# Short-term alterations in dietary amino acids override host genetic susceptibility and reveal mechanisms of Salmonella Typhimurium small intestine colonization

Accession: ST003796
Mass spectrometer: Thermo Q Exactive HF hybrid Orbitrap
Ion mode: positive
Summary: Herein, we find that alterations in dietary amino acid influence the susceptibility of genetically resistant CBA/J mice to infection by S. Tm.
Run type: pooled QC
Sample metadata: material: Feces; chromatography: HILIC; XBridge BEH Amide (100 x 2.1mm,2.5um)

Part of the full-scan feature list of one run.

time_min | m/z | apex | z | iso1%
1.30 | 520.2754 | 4.7e5 | - | -
1.30 | 538.2859 | 4.6e5 | - | -
1.30 | 244.1545 | 4.4e5 | - | -
1.30 | 580.3328 | 4.1e5 | - | -
1.30 | 614.3380 | 4.1e5 | - | -
1.30 | 239.1641 | 4.0e5 | - | -
1.30 | 455.2674 | 3.9e5 | - | -
1.30 | 504.2803 | 3.8e5 | - | -
1.30 | 223.1693 | 3.8e5 | - | -
1.30 | 594.3117 | 3.8e5 | - | -
1.30 | 283.1539 | 3.7e5 | - | -
1.30 | 582.3120 | 3.7e5 | - | -
1.31 | 261.2213 | 9.8e5 | 1 | 19
1.31 | 376.1964 | 8.9e5 | - | -
1.31 | 123.1168 | 6.7e5 | - | -
1.31 | 155.1067 | 6.5e5 | - | -
1.31 | 158.1540 | 5.9e5 | - | -
1.31 | 91.0546 | 5.0e5 | - | -
1.31 | 295.1904 | 4.4e5 | - | -
1.31 | 593.2759 | 4.4e5 | - | -
1.31 | 590.4261 | 4.3e5 | - | -
1.31 | 208.1697 | 3.8e5 | - | -
1.31 | 228.1959 | 3.0e6 | 1 | 15
1.31 | 109.1011 | 1.1e6 | - | -
1.31 | 121.1011 | 7.5e5 | - | -
1.31 | 599.2863 | 7.1e5 | 1 | 37
1.31 | 141.0910 | 7.0e5 | - | -
1.31 | 171.1016 | 5.6e5 | - | -
1.31 | 438.3786 | 5.6e5 | - | -
1.31 | 125.0961 | 5.4e5 | - | -
1.31 | 334.2222 | 5.4e5 | - | -
1.31 | 127.0754 | 5.0e5 | - | -
1.31 | 356.2792 | 4.9e5 | - | -
1.31 | 311.1852 | 4.9e5 | - | -
1.31 | 524.3066 | 4.8e5 | - | -
1.31 | 179.1067 | 4.8e5 | - | -
1.31 | 181.1223 | 4.7e5 | - | -
1.31 | 290.1961 | 4.5e5 | - | -
1.31 | 239.1278 | 4.0e5 | - | -
1.31 | 424.2179 | 3.8e5 | - | -
1.31 | 139.1118 | 3.8e5 | - | -
1.32 | 454.2649 | 1.5e6 | - | -
1.32 | 348.2016 | 1.2e6 | - | -
1.32 | 364.2328 | 1.0e6 | 1 | 23
1.32 | 376.2329 | 1.0e6 | - | -
1.32 | 92.0372 | 8.0e5 | - | -
1.32 | 628.1946 | 7.5e5 | - | -
1.32 | 350.1809 | 5.7e5 | - | -
1.32 | 332.2065 | 5.5e5 | - | -
1.32 | 332.1701 | 4.6e5 | - | -
1.32 | 526.4312 | 4.5e5 | - | -
1.32 | 107.0855 | 4.4e5 | - | -
1.32 | 118.0650 | 4.4e5 | - | -
1.32 | 273.1695 | 3.9e5 | - | -
1.32 | 197.1173 | 3.9e5 | - | -
1.32 | 488.2751 | 2.7e6 | 1 | 29
1.32 | 410.2207 | 2.0e6 | 1 | 20
1.32 | 274.1648 | 1.3e6 | - | -
1.32 | 450.2698 | 1.2e6 | 1 | 28
1.32 | 167.1067 | 5.8e5 | - | -
1.32 | 323.0584 | 4.9e5 | - | -
1.32 | 608.3526 | 4.7e5 | - | -
1.32 | 570.4575 | 4.1e5 | - | -
1.33 | 320.2067 | 8.8e5 | - | -
1.33 | 293.1958 | 6.7e5 | - | -
1.33 | 438.2703 | 6.3e5 | 1 | 35
1.33 | 246.1701 | 5.4e5 | - | -
1.33 | 197.1537 | 3.9e5 | - | -
1.33 | 320.1703 | 6.2e5 | - | -
1.33 | 272.1492 | 5.9e5 | - | -
1.33 | 213.1122 | 4.5e5 | - | -
1.33 | 310.2224 | 4.2e5 | - | -
1.34 | 607.3491 | 1.1e6 | - | -
1.34 | 609.3648 | 9.1e5 | 1 | 36
1.34 | 211.1329 | 8.5e5 | - | -
1.34 | 272.2219 | 4.5e5 | - | -
1.34 | 214.1801 | 4.5e5 | - | -
1.34 | 629.1956 | 4.1e5 | - | -
1.34 | 535.2705 | 8.9e5 | 1 | 50
1.34 | 349.2736 | 5.1e5 | - | -
1.34 | 394.2441 | 4.4e5 | - | -
1.35 | 260.1493 | 9.6e5 | 1 | 14
1.35 | 368.0433 | 4.9e5 | - | -
1.35 | 227.2005 | 4.0e5 | - | -
1.37 | 584.2622 | 3.8e5 | - | -
1.37 | 225.1122 | 3.8e5 | - | -
1.37 | 326.3780 | 2.6e6 | 1 | 24
1.37 | 563.2653 | 1.7e6 | 1 | 41
1.37 | 585.2700 | 7.1e5 | 1 | 37
1.37 | 391.2840 | 6.1e5 | 1 | 31
1.37 | 215.1279 | 5.0e5 | - | -
1.37 | 591.3174 | 4.5e5 | 1 | 36
1.38 | 123.0804 | 2.2e6 | - | -
1.38 | 255.1226 | 7.9e5 | - | -
1.38 | 204.1231 | 6.5e5 | - | -
1.38 | 366.2122 | 4.7e5 | - | -
1.38 | 289.2485 | 4.5e5 | - | -
1.38 | 288.2280 | 4.5e5 | - | -
1.38 | 125.0597 | 4.4e5 | - | -
1.38 | 598.3682 | 4.1e5 | - | -
1.38 | 332.3310 | 2.2e6 | 1 | 24
1.38 | 171.1492 | 1.2e6 | - | -
1.38 | 180.1019 | 9.8e5 | - | -
1.38 | 352.1964 | 9.3e5 | 1 | 21
1.39 | 278.1597 | 2.6e6 | 1 | 13
1.39 | 169.0860 | 1.9e6 | 1 | 12
1.39 | 617.3309 | 7.9e5 | 1 | 39
1.39 | 133.0859 | 7.8e5 | - | -
1.39 | 266.1726 | 6.1e5 | - | -
1.39 | 384.2954 | 4.7e5 | - | -
1.39 | 151.0965 | 1.8e6 | 1 | 9
1.39 | 115.0753 | 1.1e6 | - | -
1.39 | 340.3574 | 9.2e5 | 1 | 24
1.39 | 292.1753 | 7.9e5 | - | -
1.39 | 410.2383 | 7.7e5 | - | -
1.39 | 252.2168 | 7.7e5 | - | -
1.39 | 324.2015 | 7.0e5 | - | -
1.39 | 89.0600 | 5.9e5 | - | -
1.39 | 249.1696 | 5.0e5 | - | -
1.39 | 145.1223 | 4.7e5 | - | -
1.39 | 615.3148 | 4.0e5 | 1 | 39
1.40 | 336.2014 | 2.4e6 | 1 | 18
1.40 | 243.1227 | 4.4e5 | - | -
1.41 | 304.2998 | 3.0e6 | 1 | 22
1.41 | 333.2634 | 2.7e6 | 1 | 19
1.41 | 338.3415 | 1.3e6 | 1 | 20
1.41 | 227.1278 | 9.0e5 | - | -
1.41 | 326.2535 | 7.9e5 | - | -
1.41 | 216.1959 | 7.6e5 | - | -
1.41 | 183.1017 | 1.8e6 | 1 | 13
1.41 | 309.2270 | 1.7e6 | 1 | 18
1.41 | 212.1645 | 1.4e6 | 1 | 17
1.41 | 230.1751 | 1.2e6 | 1 | 16
1.41 | 262.1649 | 9.4e5 | - | -
1.41 | 348.2743 | 5.8e5 | - | -
1.41 | 245.1384 | 5.2e5 | - | -
1.41 | 199.1693 | 4.7e5 | - | -
1.41 | 355.2456 | 4.0e5 | - | -
1.41 | 347.2426 | 3.8e5 | - | -
1.42 | 218.1387 | 5.5e5 | - | -
1.42 | 201.1121 | 4.3e5 | - | -
1.43 | 346.3103 | 5.7e5 | 1 | 29
1.43 | 235.1692 | 5.4e5 | - | -
1.44 | 342.3729 | 1.0e6 | 1 | 24
1.44 | 227.1641 | 4.3e5 | - | -
1.44 | 216.1595 | 8.2e5 | - | -
1.44 | 390.3364 | 5.5e5 | 1 | 29
1.44 | 702.2132 | 4.0e5 | - | -
1.45 | 198.1489 | 1.3e6 | 1 | 12
1.45 | 361.3138 | 9.6e5 | 1 | 29
1.45 | 411.1909 | 8.2e5 | 1 | 29
1.45 | 655.2758 | 5.2e5 | 1 | 48
1.46 | 273.1673 | 4.8e5 | - | -
1.46 | 318.2791 | 2.3e6 | 1 | 23
1.46 | 134.0601 | 7.7e5 | - | -
1.46 | 301.2120 | 7.5e5 | 1 | 20
1.47 | 348.3260 | 7.3e5 | 1 | 29
1.47 | 303.1704 | 6.2e5 | - | -
1.47 | 295.2115 | 5.0e5 | - | -
1.47 | 362.3051 | 1.2e6 | 1 | 26
1.47 | 946.5279 | 5.0e5 | - | -
1.48 | 328.3209 | 3.8e5 | - | -
1.48 | 695.3073 | 7.4e5 | 1 | 45
1.48 | 496.3629 | 6.3e5 | 1 | 29
1.48 | 563.2894 | 4.0e5 | 1 | 34
1.49 | 230.2479 | 7.2e5 | 1 | 15
1.49 | 184.1333 | 5.5e5 | - | -
1.49 | 214.2530 | 4.4e5 | - | -
1.49 | 466.3527 | 4.1e5 | 1 | 28
1.49 | 392.2100 | 8.9e5 | - | -
1.50 | 284.1704 | 3.9e5 | - | -
1.50 | 320.2947 | 2.1e6 | 1 | 23
1.51 | 181.0261 | 5.6e5 | - | -
1.51 | 237.1697 | 1.8e6 | - | -
1.51 | 544.2937 | 3.9e5 | 1 | 34
1.52 | 193.1436 | 8.8e5 | - | -
1.52 | 309.2059 | 7.9e5 | - | -
1.52 | 362.2536 | 7.9e5 | - | -
1.52 | 291.1953 | 4.6e5 | - | -
1.53 | 130.1590 | 2.9e6 | - | -
1.53 | 546.3097 | 1.1e6 | - | -
1.53 | 468.2626 | 9.7e5 | - | -
1.53 | 383.3304 | 5.1e5 | - | -
1.53 | 599.2864 | 4.1e5 | - | -
1.53 | 561.3787 | 4.1e5 | - | -
1.53 | 583.2550 | 3.9e5 | - | -
1.53 | 482.3476 | 1.4e6 | 1 | 49
1.53 | 640.4055 | 1.1e6 | 1 | 39
1.53 | 494.3472 | 7.6e5 | - | -
1.53 | 517.3221 | 7.3e5 | - | -
1.53 | 385.3465 | 7.1e5 | - | -
1.53 | 344.2799 | 6.1e5 | - | -
1.53 | 530.3153 | 6.1e5 | - | -
1.53 | 386.3263 | 5.8e5 | - | -
1.53 | 343.2953 | 5.5e5 | - | -
1.53 | 555.3462 | 5.0e5 | - | -
1.53 | 439.3185 | 4.9e5 | - | -
1.53 | 605.3326 | 4.5e5 | - | -
1.54 | 334.2740 | 2.3e6 | 1 | 29
1.54 | 568.3398 | 2.3e6 | - | -
1.54 | 170.1176 | 1.4e6 | - | -
1.54 | 575.3362 | 9.2e5 | - | -
1.54 | 378.2997 | 7.4e5 | - | -
1.54 | 640.4414 | 6.7e5 | 1 | 47
1.54 | 116.0705 | 6.7e5 | - | -
1.54 | 442.3524 | 5.3e5 | - | -
1.54 | 532.3305 | 5.3e5 | - | -
1.54 | 562.3042 | 5.0e5 | - | -
1.54 | 146.9804 | 4.9e5 | - | -
1.54 | 300.2896 | 4.9e5 | - | -
1.54 | 508.3410 | 4.6e5 | - | -
1.54 | 151.0754 | 4.2e5 | - | -
1.54 | 272.2585 | 4.2e5 | - | -
1.54 | 444.3321 | 3.9e5 | - | -
1.54 | 320.2587 | 3.8e5 | - | -
1.54 | 534.3454 | 2.9e6 | - | -
1.54 | 593.3336 | 2.7e6 | 1 | 35
1.54 | 456.3318 | 2.5e6 | - | -
1.54 | 562.3409 | 1.9e6 | 1 | 33
1.54 | 498.3784 | 1.9e6 | 1 | 41
1.54 | 612.4108 | 1.3e6 | - | -
1.54 | 171.1380 | 1.0e6 | - | -
1.54 | 470.3842 | 8.4e5 | - | -
1.54 | 428.2103 | 8.2e5 | - | -
1.54 | 626.4261 | 7.8e5 | 1 | 49
1.54 | 480.3098 | 7.6e5 | - | -
1.54 | 401.3410 | 7.4e5 | - | -
1.54 | 557.3618 | 6.7e5 | - | -
1.54 | 165.0911 | 6.1e5 | - | -
1.54 | 480.3318 | 6.0e5 | - | -
1.54 | 700.3371 | 5.7e5 | - | -
1.54 | 355.2631 | 5.6e5 | - | -
1.54 | 468.3685 | 5.4e5 | - | -
1.54 | 581.2853 | 5.4e5 | - | -
1.54 | 467.2781 | 5.3e5 | - | -
1.54 | 489.1392 | 5.2e5 | - | -
1.54 | 431.3176 | 4.9e5 | - | -
1.54 | 548.3707 | 4.9e5 | - | -
1.54 | 479.2967 | 4.3e5 | - | -
1.55 | 86.8228 | 3.0e6 | - | -
1.55 | 598.4312 | 2.8e6 | 1 | 35
1.55 | 482.3244 | 2.2e6 | 1 | 29
1.55 | 591.3178 | 1.6e6 | 1 | 34
1.55 | 459.1285 | 1.5e6 | 1 | 25
1.55 | 86.8245 | 1.5e6 | - | -
1.55 | 494.3242 | 1.5e6 | 1 | 37
1.55 | 529.2946 | 1.5e6 | 1 | 34
1.55 | 346.2925 | 1.3e6 | - | -
1.55 | 342.3001 | 1.1e6 | - | -
1.55 | 436.3783 | 1.0e6 | 1 | 30
1.55 | 430.3164 | 1.0e6 | - | -
1.55 | 429.3731 | 9.8e5 | - | -
1.55 | 306.2425 | 9.8e5 | 1 | 24
1.55 | 546.3547 | 9.4e5 | 1 | 35
1.55 | 144.9822 | 9.0e5 | - | -
1.55 | 542.3247 | 8.8e5 | - | -
1.55 | 466.3160 | 8.1e5 | - | -
1.55 | 648.3746 | 7.4e5 | 1 | 40
1.55 | 538.3201 | 6.5e5 | - | -
1.55 | 628.4056 | 6.3e5 | - | -
1.55 | 375.1931 | 6.2e5 | - | -
1.55 | 87.0737 | 6.0e5 | - | -
1.55 | 373.2736 | 5.6e5 | - | -
1.55 | 410.2906 | 5.5e5 | - | -
1.55 | 292.2635 | 5.4e5 | - | -
1.55 | 416.2281 | 4.9e5 | - | -
1.55 | 346.1681 | 4.6e5 | - | -
1.55 | 511.3590 | 4.6e5 | - | -
1.55 | 374.3632 | 4.0e5 | - | -
1.55 | 345.6570 | 3.9e5 | - | -
1.55 | 466.1755 | 3.8e5 | - | -
1.55 | 544.3398 | 3.1e6 | 1 | 31
1.55 | 642.4213 | 9.2e5 | - | -
1.55 | 614.4257 | 7.3e5 | - | -
1.55 | 223.1540 | 6.5e5 | - | -
1.55 | 428.3008 | 5.3e5 | - | -
1.55 | 188.1282 | 5.1e5 | - | -
1.55 | 88.0761 | 4.9e5 | - | -
1.55 | 578.3363 | 4.8e5 | - | -
1.55 | 452.3731 | 4.3e5 | - | -
1.55 | 184.0734 | 4.1e5 | - | -
1.55 | 450.3583 | 3.8e5 | - | -
1.55 | 484.3632 | 1.8e6 | 1 | 34
1.55 | 514.3026 | 1.7e6 | - | -
1.55 | 516.2987 | 1.6e6 | - | -
1.55 | 454.2931 | 1.0e6 | 1 | 37
1.55 | 535.3493 | 8.7e5 | - | -
1.55 | 485.2879 | 8.1e5 | 1 | 40
1.55 | 468.3086 | 7.9e5 | - | -
1.55 | 209.1385 | 7.4e5 | - | -
1.55 | 114.0913 | 7.0e5 | - | -
1.55 | 457.3352 | 7.0e5 | - | -
1.55 | 375.3295 | 6.5e5 | - | -
1.55 | 377.2091 | 6.1e5 | - | -
1.55 | 613.4139 | 5.3e5 | - | -
1.55 | 382.2583 | 4.6e5 | - | -
1.55 | 350.2694 | 3.9e5 | - | -
1.56 | 536.3250 | 1.4e6 | - | -
1.56 | 478.2930 | 1.2e6 | - | -
1.56 | 549.3283 | 1.2e6 | - | -
1.56 | 569.3429 | 1.0e6 | 1 | 38
1.56 | 189.1486 | 8.1e5 | - | -
1.56 | 412.3059 | 6.3e5 | - | -
1.56 | 364.3209 | 6.1e5 | - | -
1.56 | 345.6660 | 5.6e5 | - | -
1.56 | 454.3526 | 5.0e5 | - | -
1.56 | 111.0916 | 5.0e5 | - | -
1.56 | 540.3355 | 4.9e5 | - | -
1.56 | 458.3479 | 4.8e5 | - | -
1.56 | 246.1523 | 4.1e5 | - | -
1.56 | 415.3567 | 4.0e5 | - | -
1.56 | 510.3557 | 1.3e6 | - | -
1.56 | 503.3026 | 6.4e5 | - | -
1.56 | 418.3318 | 6.0e5 | - | -
1.56 | 285.2059 | 5.5e5 | - | -
1.56 | 336.2899 | 4.4e5 | - | -
1.57 | 462.2680 | 6.6e5 | - | -
1.57 | 526.3766 | 5.1e5 | - | -
1.57 | 105.0699 | 4.9e5 | - | -
1.57 | 156.1020 | 4.0e5 | - | -
1.57 | 502.3103 | 1.6e6 | - | -
1.57 | 573.3568 | 1.2e6 | 1 | 32
1.57 | 466.2910 | 9.0e5 | - | -
1.57 | 91.0545 | 6.2e5 | - | -
1.57 | 543.3468 | 4.5e5 | - | -
1.57 | 997.5844 | 2.2e6 | - | -
1.57 | 587.3726 | 7.7e5 | - | -
1.57 | 478.2624 | 7.4e5 | - | -
1.57 | 155.1543 | 5.4e5 | - | -
1.57 | 476.3066 | 4.7e5 | - | -
1.57 | 537.3285 | 4.6e5 | - | -
1.57 | 129.3299 | 4.4e5 | - | -
1.57 | 348.9419 | 4.4e5 | - | -
1.58 | 397.1793 | 6.4e5 | 1 | 36
1.58 | 575.3724 | 6.2e5 | - | -
1.58 | 1016.6280 | 6.7e5 | - | -
1.58 | 432.2805 | 5.9e5 | - | -
1.58 | 650.3892 | 5.2e5 | - | -
1.58 | 388.2540 | 4.5e5 | - | -
1.59 | 998.5884 | 1.2e6 | - | -
1.59 | 996.5728 | 9.8e5 | - | -
1.59 | 552.3370 | 4.3e5 | - | -
1.59 | 126.0219 | 4.2e5 | - | -
1.59 | 761.3028 | 3.9e5 | - | -
1.59 | 993.5528 | 3.9e5 | - | -
1.59 | 556.3305 | 1.1e6 | 1 | 50
1.59 | 499.3195 | 7.0e5 | - | -
1.60 | 559.3421 | 5.0e5 | - | -
1.60 | 402.2849 | 4.6e5 | 1 | 37
1.60 | 556.2584 | 4.1e5 | - | -
1.61 | 74.0964 | 1.9e6 | - | -
1.61 | 1013.5803 | 1.3e6 | 1 | 64
1.61 | 995.5696 | 1.3e6 | - | -
1.61 | 1030.6053 | 5.3e5 | - | -
1.62 | 504.3184 | 5.6e5 | - | -
1.63 | 503.3160 | 2.2e6 | - | -
1.63 | 522.2862 | 7.6e5 | 1 | 40
1.63 | 331.2049 | 4.6e5 | 1 | 25
1.63 | 245.1497 | 8.7e5 | - | -
1.64 | 526.3144 | 3.8e5 | - | -
1.64 | 100.0759 | 2.9e6 | - | -
1.66 | 118.0862 | 4.1e5 | - | -
1.66 | 272.1604 | 8.6e5 | 1 | 15
1.66 | 536.2652 | 4.5e5 | 1 | 39
1.67 | 250.1049 | 3.8e5 | 1 | 16
1.67 | 273.1808 | 1.1e6 | 1 | 14
1.74 | 92.0372 | 6.7e5 | - | -
1.75 | 74.0964 | 3.0e6 | - | -
1.75 | 97.0398 | 4.5e5 | - | -
1.76 | 594.3999 | 3.1e6 | 1 | 36
1.76 | 599.3557 | 5.3e5 | 1 | 48
1.77 | 363.2160 | 5.4e5 | - | -
1.77 | 325.1509 | 4.1e5 | - | -
1.78 | 144.9822 | 6.0e5 | - | -
1.78 | 116.0705 | 5.7e5 | - | -
1.78 | 622.4332 | 3.9e5 | 1 | 40
1.79 | 92.0372 | 6.5e5 | - | -
1.79 | 626.4258 | 5.7e5 | 1 | 37
1.79 | 345.6614 | 3.8e5 | - | -
1.80 | 598.4313 | 3.1e6 | 1 | 36
1.80 | 86.8228 | 1.5e6 | - | -
1.80 | 86.8246 | 7.1e5 | - | -
1.80 | 640.4050 | 4.7e5 | - | -
1.81 | 484.3635 | 7.6e5 | 1 | 32
1.81 | 346.2923 | 4.9e5 | - | -
1.81 | 162.0761 | 4.1e5 | - | -
1.81 | 436.3779 | 3.8e5 | - | -
1.82 | 534.3456 | 7.1e5 | 1 | 33
1.82 | 612.4105 | 1.7e6 | 1 | 38
1.82 | 401.3409 | 5.0e5 | 1 | 26
1.83 | 97.0398 | 1.4e6 | - | -
1.83 | 656.4361 | 4.1e5 | 1 | 37
1.83 | 466.3161 | 6.7e5 | 1 | 34
1.84 | 234.1489 | 2.3e6 | 1 | 12
1.84 | 456.3318 | 1.8e6 | 1 | 29
1.84 | 382.2584 | 4.6e5 | 1 | 21
1.84 | 208.0604 | 8.3e5 | - | -
1.84 | 396.1714 | 5.5e5 | - | -
1.84 | 245.0921 | 3.9e5 | - | -
1.85 | 492.2024 | 2.6e6 | - | -
